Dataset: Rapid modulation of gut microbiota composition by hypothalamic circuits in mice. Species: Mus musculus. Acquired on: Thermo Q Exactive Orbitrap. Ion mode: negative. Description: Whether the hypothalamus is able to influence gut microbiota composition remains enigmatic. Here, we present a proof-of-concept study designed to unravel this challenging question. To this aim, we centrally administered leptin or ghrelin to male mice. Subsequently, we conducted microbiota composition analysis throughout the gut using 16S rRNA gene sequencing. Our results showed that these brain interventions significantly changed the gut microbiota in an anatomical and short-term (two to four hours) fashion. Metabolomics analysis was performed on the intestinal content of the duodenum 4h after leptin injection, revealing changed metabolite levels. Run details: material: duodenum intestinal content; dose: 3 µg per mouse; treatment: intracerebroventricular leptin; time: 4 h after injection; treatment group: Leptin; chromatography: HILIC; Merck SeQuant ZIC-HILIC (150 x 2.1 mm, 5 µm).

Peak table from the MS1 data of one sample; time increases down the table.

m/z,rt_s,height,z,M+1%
121.042,17,2.8e4,-,-
150.032,17,2.6e4,-,-
62.001,21,1.8e4,-,-
183.005,24,1.4e5,-,-
90.981,24,1.2e5,-,-
91.017,24,3.2e4,-,-
61.986,27,5.3e4,-,-
61.990,27,4.7e4,-,-
91.015,27,4.0e4,-,-
142.974,27,3.6e4,-,-
90.992,27,3.3e4,-,-
128.995,27,2.4e4,-,-
112.897,27,2.3e4,-,-
132.869,30,8.4e5,-,-
121.945,30,6.7e5,-,-
94.926,30,3.1e5,-,-
130.958,30,1.2e5,-,-
68.014,30,2.2e4,-,-
177.914,30,2.1e4,-,-
84.021,30,1.8e4,-,-
82.972,34,3.6e5,-,-
91.027,34,1.3e5,-,-
150.888,34,7.4e4,-,-
118.932,34,4.4e4,-,-
98.908,34,2.7e4,-,-
156.068,34,2.3e4,-,-
195.977,34,2.3e4,-,-
126.882,34,2.3e4,-,-
193.979,34,1.8e4,-,-
82.972,37,4.1e5,-,-
229.013,37,4.8e4,-,-
198.809,37,2.2e4,-,-
90.010,37,2.1e4,-,-
189.078,37,1.8e4,-,-
137.012,37,1.8e4,-,-
229.006,40,1.8e5,-,-
183.005,40,1.3e5,-,-
89.971,40,3.0e4,-,-
148.017,40,1.9e4,-,-
255.009,40,1.7e4,-,-
